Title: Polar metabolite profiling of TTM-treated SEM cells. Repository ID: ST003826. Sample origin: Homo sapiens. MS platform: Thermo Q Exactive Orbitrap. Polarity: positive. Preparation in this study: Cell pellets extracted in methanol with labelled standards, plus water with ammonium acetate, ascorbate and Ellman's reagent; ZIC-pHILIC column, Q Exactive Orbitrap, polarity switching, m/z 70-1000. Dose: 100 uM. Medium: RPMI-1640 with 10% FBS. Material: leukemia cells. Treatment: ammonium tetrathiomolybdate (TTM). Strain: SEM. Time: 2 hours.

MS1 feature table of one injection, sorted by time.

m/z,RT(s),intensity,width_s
270.098,320,3.6e5,64
340.104,320,1.5e5,15
101.071,320,1.4e5,15
95.061,321,7.7e5,67
203.056,321,6.6e5,38
239.103,321,5.7e5,54
187.097,321,3.8e5,45
216.098,321,3.2e5,21
284.125,321,3.2e5,34
185.045,321,2.4e5,57
295.212,321,2.4e5,79
168.114,321,2.4e5,33
307.103,321,2.2e5,14
380.338,321,2.1e5,46
155.046,321,2.0e5,55
260.125,321,1.7e5,40
289.104,321,1.6e5,28
312.108,321,1.5e5,23
368.426,321,1.5e5,22
246.171,321,1.5e5,18
468.391,321,1.5e5,34
87.092,321,1.3e5,20
150.055,322,5.4e5,15
289.093,322,4.7e5,41
124.040,322,4.0e5,48
301.104,322,3.2e5,56
383.219,322,2.4e5,31
144.077,322,2.2e5,23
208.082,322,2.1e5,44
400.245,322,2.0e5,30
362.109,322,1.9e5,23
172.080,324,6.1e5,61
235.076,324,4.1e5,15
286.140,324,3.7e5,44
236.113,324,3.5e5,33
146.082,324,2.1e5,60
215.067,324,2.0e5,48
207.018,324,1.6e5,38
218.067,324,1.6e5,13
343.114,324,1.3e5,16
99.056,325,9.5e5,51
318.119,325,3.9e5,48
569.963,325,2.6e5,37
233.114,325,2.6e5,54
382.071,325,2.4e5,48
424.365,325,1.6e5,44
360.094,325,1.5e5,20
663.456,325,1.4e5,28
109.102,325,1.3e5,16
239.140,326,9.8e5,87
477.952,326,5.4e5,31
300.109,326,3.2e5,56
328.104,326,2.5e5,52
496.941,326,1.9e5,33
227.140,326,1.7e5,29
130.087,326,1.7e5,26
247.101,326,1.5e5,26
190.050,326,1.3e5,25
147.092,327,2.3e5,63
410.942,327,2.2e5,41
247.167,327,1.5e5,13
175.080,327,1.4e5,37
412.089,327,1.4e5,13
289.067,327,1.1e5,14
816.934,328,7.1e5,98
254.067,328,6.1e5,24
249.109,328,5.3e5,25
112.051,328,4.8e5,15
185.101,328,4.5e5,18
420.957,328,2.8e5,93
322.114,328,2.3e5,47
228.099,328,1.8e5,29
263.124,328,1.5e5,18
82.053,328,1.2e5,7
302.135,329,3.3e5,44
218.114,329,2.0e5,40
532.017,329,1.9e5,11
123.092,329,1.4e5,32
118.082,331,4.8e5,5
124.063,331,3.0e5,53
296.132,331,2.1e5,79
241.119,331,1.6e5,11
159.121,331,1.5e5,9
118.123,331,1.5e5,6
211.108,331,1.4e5,13
118.082,332,5.4e5,13
292.103,332,3.6e5,52
132.097,332,1.7e5,14
398.978,332,1.5e5,8
197.056,332,1.5e5,24
348.130,332,1.4e5,7
154.074,332,1.3e5,8
219.098,333,5.2e5,111
142.087,333,2.2e5,57
247.093,333,2.0e5,26
224.103,333,1.9e5,22
335.107,333,1.6e5,43
272.113,333,1.4e5,9
173.056,334,5.2e5,34
567.065,334,3.0e5,17
153.103,334,2.3e5,21
435.940,334,1.8e5,62
350.126,334,1.4e5,11
177.067,334,1.2e5,7
560.048,335,6.0e5,17
150.077,335,5.2e5,25
185.101,335,4.1e5,20
226.072,335,3.9e5,57
452.930,335,3.1e5,30
343.132,335,2.6e5,23
258.117,335,2.2e5,47
526.433,335,2.1e5,44
482.907,335,1.8e5,30
91.107,335,1.6e5,14
830.909,335,1.4e5,13
512.417,335,1.2e5,10
255.098,336,5.0e5,61
156.030,336,2.4e5,43
240.143,336,1.9e5,56
536.167,336,1.5e5,26
238.072,336,1.4e5,20
817.936,337,2.1e5,107
372.130,337,2.0e5,22
294.119,337,1.9e5,39
144.175,337,1.7e5,29
383.219,337,1.6e5,52
256.176,337,1.5e5,15
215.075,337,1.4e5,9
100.076,337,1.3e5,25
247.075,339,1.9e5,11
356.098,339,1.5e5,10
384.296,339,1.4e5,16
404.120,339,1.3e5,10
449.339,339,1.3e5,11
172.061,340,6.9e5,57
220.082,340,6.3e5,55
226.119,340,1.3e5,17
466.909,341,7.9e5,31
195.077,341,5.0e5,41
198.044,341,3.9e5,54
474.011,341,2.9e5,31
365.208,341,1.3e5,21
278.248,341,1.2e5,16
218.067,341,1.2e5,31
379.995,341,1.1e5,10
630.051,342,4.9e5,75
118.092,342,3.5e5,13
118.095,342,1.6e5,9
339.118,342,1.4e5,15
158.045,342,1.4e5,15
320.098,342,1.2e5,10
242.114,343,3.8e5,59
347.146,343,2.3e5,31
253.082,343,1.9e5,60
302.017,343,1.9e5,33
846.907,343,1.5e5,24
140.082,343,1.3e5,14
294.055,343,1.3e5,6
358.369,343,1.1e5,12
343.114,343,1.1e5,8
131.082,344,8.6e5,37
253.119,344,1.9e5,26
156.139,344,1.9e5,56
298.093,344,1.7e5,38
286.249,344,1.6e5,17
240.051,344,1.4e5,26
116.071,345,6.0e5,28
120.061,345,2.8e5,20
358.143,345,1.9e5,15
468.906,345,1.6e5,30
487.006,345,1.4e5,14
309.228,347,4.7e5,204
282.098,347,1.8e5,31
181.098,347,1.8e5,26
512.417,347,1.3e5,9
160.097,347,1.2e5,7
274.275,347,9.5e4,9
274.140,348,2.0e5,37
366.076,348,1.8e5,8
322.114,348,1.7e5,6
166.108,348,1.6e5,16
108.068,348,9.5e4,21
278.105,349,4.9e5,31
550.007,349,4.5e5,32
231.109,349,2.6e5,17
318.138,349,2.3e5,17
183.113,349,1.8e5,30
254.114,349,1.6e5,18
400.245,349,1.2e5,18
123.092,349,1.1e5,15
281.114,350,4.6e5,18
263.103,350,4.5e5,21
102.051,350,3.5e5,24
260.094,350,2.0e5,18
90.066,351,9.3e5,15
325.121,351,3.8e5,20
180.033,351,3.1e5,46
292.115,351,1.8e5,21
146.062,351,1.6e5,24
132.066,351,1.5e5,12
